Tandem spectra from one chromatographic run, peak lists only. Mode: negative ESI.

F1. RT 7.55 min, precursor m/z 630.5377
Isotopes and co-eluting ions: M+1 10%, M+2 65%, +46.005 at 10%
ProductMz | I(rel)
126.9051 | 100
152.9972 | 10

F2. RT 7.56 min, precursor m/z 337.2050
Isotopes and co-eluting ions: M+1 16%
ProductMz | I(rel)
337.2061 | 100

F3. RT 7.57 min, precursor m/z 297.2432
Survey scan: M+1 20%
ProductMz | I(rel)
253.2512 | 11
297.2436 | 100

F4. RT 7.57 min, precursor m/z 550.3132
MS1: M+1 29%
ProductMz | I(rel)
126.9049 | 39
152.9952 | 54
153.9990 | 8
171.0055 | 9
253.0926 | 16
253.2165 | 100
254.2179 | 28
463.2826 | 21
464.2826 | 8
550.3212 | 8

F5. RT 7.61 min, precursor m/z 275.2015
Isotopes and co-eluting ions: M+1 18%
ProductMz | I(rel)
217.1040 | 28
275.2019 | 100

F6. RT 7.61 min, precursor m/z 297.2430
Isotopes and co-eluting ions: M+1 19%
ProductMz | I(rel)
297.2436 | 100

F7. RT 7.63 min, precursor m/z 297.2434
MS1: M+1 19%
ProductMz | I(rel)
269.2505 | 10
297.2435 | 100

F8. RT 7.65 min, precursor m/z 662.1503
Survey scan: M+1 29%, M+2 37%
ProductMz | I(rel)
126.9046 | 100
201.1070 | 3

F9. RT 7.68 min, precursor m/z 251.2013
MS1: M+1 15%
ProductMz | I(rel)
251.1996 | 100

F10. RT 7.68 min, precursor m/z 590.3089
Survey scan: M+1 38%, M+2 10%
ProductMz | I(rel)
126.9053 | 41
152.9955 | 100
307.2649 | 100
308.2683 | 12
590.3098 | 20

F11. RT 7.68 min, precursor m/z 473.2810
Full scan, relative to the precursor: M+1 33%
ProductMz | I(rel)
126.9035 | 46
473.2826 | 100

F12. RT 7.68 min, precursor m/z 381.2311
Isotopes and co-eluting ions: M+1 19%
ProductMz | I(rel)
126.9057 | 30
155.1100 | 14
337.2803 | 20
381.2325 | 100

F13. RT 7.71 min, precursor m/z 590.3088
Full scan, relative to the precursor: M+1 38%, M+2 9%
ProductMz | I(rel)
118.9160 | 8
126.9043 | 49
152.9958 | 100
307.2648 | 69
308.2678 | 22
590.3080 | 38

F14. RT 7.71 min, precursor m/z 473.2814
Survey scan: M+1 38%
ProductMz | I(rel)
126.9056 | 26
148.9239 | 10
297.0953 | 10
471.7614 | 11
473.2806 | 100

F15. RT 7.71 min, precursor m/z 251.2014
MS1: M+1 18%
ProductMz | I(rel)
214.9407 | 17
251.1992 | 100

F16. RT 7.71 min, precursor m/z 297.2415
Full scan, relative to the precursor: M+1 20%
ProductMz | I(rel)
125.0965 | 41
239.0784 | 49
251.2010 | 94
269.2499 | 29
297.2411 | 100

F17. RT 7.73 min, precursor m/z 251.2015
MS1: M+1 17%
ProductMz | I(rel)
251.2026 | 100

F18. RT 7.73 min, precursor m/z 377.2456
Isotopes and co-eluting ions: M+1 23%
ProductMz | I(rel)
126.9047 | 25
377.2452 | 100

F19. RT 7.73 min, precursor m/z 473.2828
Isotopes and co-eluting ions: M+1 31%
ProductMz | I(rel)
126.9054 | 27
257.1184 | 20
315.2404 | 21
473.2815 | 100

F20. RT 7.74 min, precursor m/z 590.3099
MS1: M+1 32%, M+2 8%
ProductMz | I(rel)
126.9052 | 100
152.9972 | 28
307.2646 | 62
308.2681 | 25
590.3090 | 93

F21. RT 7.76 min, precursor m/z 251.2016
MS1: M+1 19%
ProductMz | I(rel)
251.2002 | 100

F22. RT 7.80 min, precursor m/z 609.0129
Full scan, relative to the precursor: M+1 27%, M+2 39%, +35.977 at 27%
ProductMz | I(rel)
126.9048 | 100

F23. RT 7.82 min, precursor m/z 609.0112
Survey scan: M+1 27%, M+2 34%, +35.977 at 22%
ProductMz | I(rel)
126.9045 | 100
156.9301 | 2
288.7676 | 2

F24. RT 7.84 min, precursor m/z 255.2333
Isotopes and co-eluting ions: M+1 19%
ProductMz | I(rel)
255.2328 | 100

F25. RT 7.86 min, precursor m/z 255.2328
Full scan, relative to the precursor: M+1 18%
ProductMz | I(rel)
141.0393 | 11
255.2325 | 100

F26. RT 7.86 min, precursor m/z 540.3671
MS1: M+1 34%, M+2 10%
ProductMz | I(rel)
119.9023 | 5
126.9043 | 36
303.2328 | 6
377.2437 | 6
395.2573 | 5
421.2755 | 4
466.3299 | 100
467.3351 | 23

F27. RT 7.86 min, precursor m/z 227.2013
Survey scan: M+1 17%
ProductMz | I(rel)
227.2023 | 100

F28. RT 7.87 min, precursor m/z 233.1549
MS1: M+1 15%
ProductMz | I(rel)
233.1541 | 100

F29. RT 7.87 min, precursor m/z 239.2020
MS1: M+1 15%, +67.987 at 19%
ProductMz | I(rel)
221.0681 | 100
239.2012 | 95

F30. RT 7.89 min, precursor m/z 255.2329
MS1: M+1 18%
ProductMz | I(rel)
255.2326 | 100

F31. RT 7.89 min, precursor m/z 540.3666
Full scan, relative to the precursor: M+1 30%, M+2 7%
ProductMz | I(rel)
126.9054 | 19
227.2048 | 5
303.2332 | 5
335.2917 | 5
377.2466 | 5
421.2803 | 5
466.3031 | 6
466.3292 | 100
467.3316 | 23
468.3312 | 6

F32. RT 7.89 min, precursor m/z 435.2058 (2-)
ProductMz | I(rel)
126.9045 | 100
256.1460 | 24

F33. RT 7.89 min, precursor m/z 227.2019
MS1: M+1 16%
ProductMz | I(rel)
108.5700 | 19
227.2016 | 100

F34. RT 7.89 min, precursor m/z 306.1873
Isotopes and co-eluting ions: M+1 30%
ProductMz | I(rel)
219.0880 | 81
220.0886 | 38
221.0871 | 29
275.1654 | 30
288.9527 | 33
289.1662 | 72
306.1895 | 100

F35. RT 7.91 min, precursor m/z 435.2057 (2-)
ProductMz | I(rel)
126.9041 | 100
319.0306 | 26

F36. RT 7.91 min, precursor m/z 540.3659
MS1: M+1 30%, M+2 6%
ProductMz | I(rel)
124.9990 | 4
126.9043 | 22
466.3297 | 100
467.3343 | 31

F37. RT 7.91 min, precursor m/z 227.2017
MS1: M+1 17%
ProductMz | I(rel)
227.2011 | 100

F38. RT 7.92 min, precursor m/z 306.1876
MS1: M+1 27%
ProductMz | I(rel)
219.0889 | 62
289.1663 | 100
291.9509 | 26
306.1913 | 22

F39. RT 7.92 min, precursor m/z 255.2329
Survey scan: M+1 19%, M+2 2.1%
ProductMz | I(rel)
255.2325 | 100

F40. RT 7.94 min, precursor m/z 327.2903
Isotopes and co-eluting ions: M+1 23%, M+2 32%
ProductMz | I(rel)
227.2020 | 36
327.2919 | 100

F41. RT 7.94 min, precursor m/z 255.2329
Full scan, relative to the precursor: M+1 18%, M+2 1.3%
ProductMz | I(rel)
255.2332 | 100

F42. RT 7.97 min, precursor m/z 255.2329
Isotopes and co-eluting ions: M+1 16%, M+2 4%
ProductMz | I(rel)
255.2324 | 100

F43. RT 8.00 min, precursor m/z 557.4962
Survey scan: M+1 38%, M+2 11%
ProductMz | I(rel)
126.9058 | 7
227.2014 | 100
228.2047 | 17

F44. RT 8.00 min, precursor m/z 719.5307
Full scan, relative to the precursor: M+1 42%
ProductMz | I(rel)
104.9169 | 7
126.9054 | 37
227.2016 | 100
228.2034 | 12
235.0796 | 6
253.0924 | 14
255.0968 | 6
255.2321 | 45
256.2345 | 23
491.3203 | 36
492.3234 | 13
493.3236 | 8

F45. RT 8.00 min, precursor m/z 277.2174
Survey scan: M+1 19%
ProductMz | I(rel)
277.2166 | 100

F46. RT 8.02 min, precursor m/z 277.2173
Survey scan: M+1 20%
ProductMz | I(rel)
277.2182 | 100

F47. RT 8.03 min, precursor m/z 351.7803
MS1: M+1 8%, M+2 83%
ProductMz | I(rel)
289.1662 | 13
305.1956 | 13
351.7823 | 100

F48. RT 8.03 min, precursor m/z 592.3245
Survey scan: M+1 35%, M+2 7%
ProductMz | I(rel)
126.9059 | 69
152.9952 | 100
200.0908 | 26
227.1984 | 41
228.2062 | 26
307.2601 | 31
309.2764 | 88
310.2898 | 32
582.5659 | 26
592.3282 | 95

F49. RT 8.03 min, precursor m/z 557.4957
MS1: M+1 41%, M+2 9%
ProductMz | I(rel)
126.9048 | 10
227.2016 | 100
228.2053 | 17

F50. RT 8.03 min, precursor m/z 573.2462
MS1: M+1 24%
ProductMz | I(rel)
126.9055 | 100
227.1980 | 50
228.2070 | 15
252.7505 | 41
256.2384 | 23
337.2395 | 16

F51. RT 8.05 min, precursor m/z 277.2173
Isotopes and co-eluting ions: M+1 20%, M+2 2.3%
ProductMz | I(rel)
277.2174 | 100

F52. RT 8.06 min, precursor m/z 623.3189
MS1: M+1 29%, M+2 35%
ProductMz | I(rel)
126.9048 | 100
435.2875 | 15
553.0734 | 13

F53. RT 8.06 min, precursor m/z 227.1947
ProductMz | I(rel)
115.2272 | 67
144.9981 | 60
185.6613 | 100
188.5454 | 64

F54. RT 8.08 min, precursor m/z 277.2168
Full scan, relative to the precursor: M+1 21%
ProductMz | I(rel)
163.1455 | 9
277.2171 | 100

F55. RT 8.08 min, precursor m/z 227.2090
ProductMz | I(rel)
206.2413 | 100

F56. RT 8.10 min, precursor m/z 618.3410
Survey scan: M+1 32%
ProductMz | I(rel)
126.9046 | 100
152.9952 | 33
335.2950 | 19
618.3414 | 33

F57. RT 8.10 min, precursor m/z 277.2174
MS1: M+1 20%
ProductMz | I(rel)
277.2184 | 100

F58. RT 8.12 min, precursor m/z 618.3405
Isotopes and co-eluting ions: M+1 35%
ProductMz | I(rel)
126.9051 | 100
152.9965 | 68
226.0091 | 6
282.0399 | 12
335.2932 | 31
336.3000 | 11
618.3384 | 23

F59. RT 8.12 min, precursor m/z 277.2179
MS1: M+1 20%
ProductMz | I(rel)
214.2045 | 24
277.2169 | 100

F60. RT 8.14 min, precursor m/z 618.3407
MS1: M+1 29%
ProductMz | I(rel)
126.9045 | 100
152.9953 | 52
255.2232 | 10
290.0280 | 7
335.2866 | 10
335.2963 | 27
336.2940 | 11
380.0943 | 8
618.3418 | 41

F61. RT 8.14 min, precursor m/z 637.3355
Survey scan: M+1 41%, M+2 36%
ProductMz | I(rel)
126.9049 | 100
145.0088 | 19
216.8340 | 18
253.0911 | 21
255.2216 | 23
255.2337 | 35
407.2558 | 17

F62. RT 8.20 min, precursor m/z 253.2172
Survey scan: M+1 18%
ProductMz | I(rel)
253.2170 | 100

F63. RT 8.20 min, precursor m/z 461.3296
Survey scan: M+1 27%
ProductMz | I(rel)
123.0469 | 8
126.9049 | 10
461.3319 | 100

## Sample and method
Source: Asparagopsis taxiformis
Mass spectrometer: Bruker timsTOF
Material: gametophyte thalli
Sampling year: 2021
Time: Summer
Extract: crude extract
Sample: fractiontype: Crude; sample source: sample
Data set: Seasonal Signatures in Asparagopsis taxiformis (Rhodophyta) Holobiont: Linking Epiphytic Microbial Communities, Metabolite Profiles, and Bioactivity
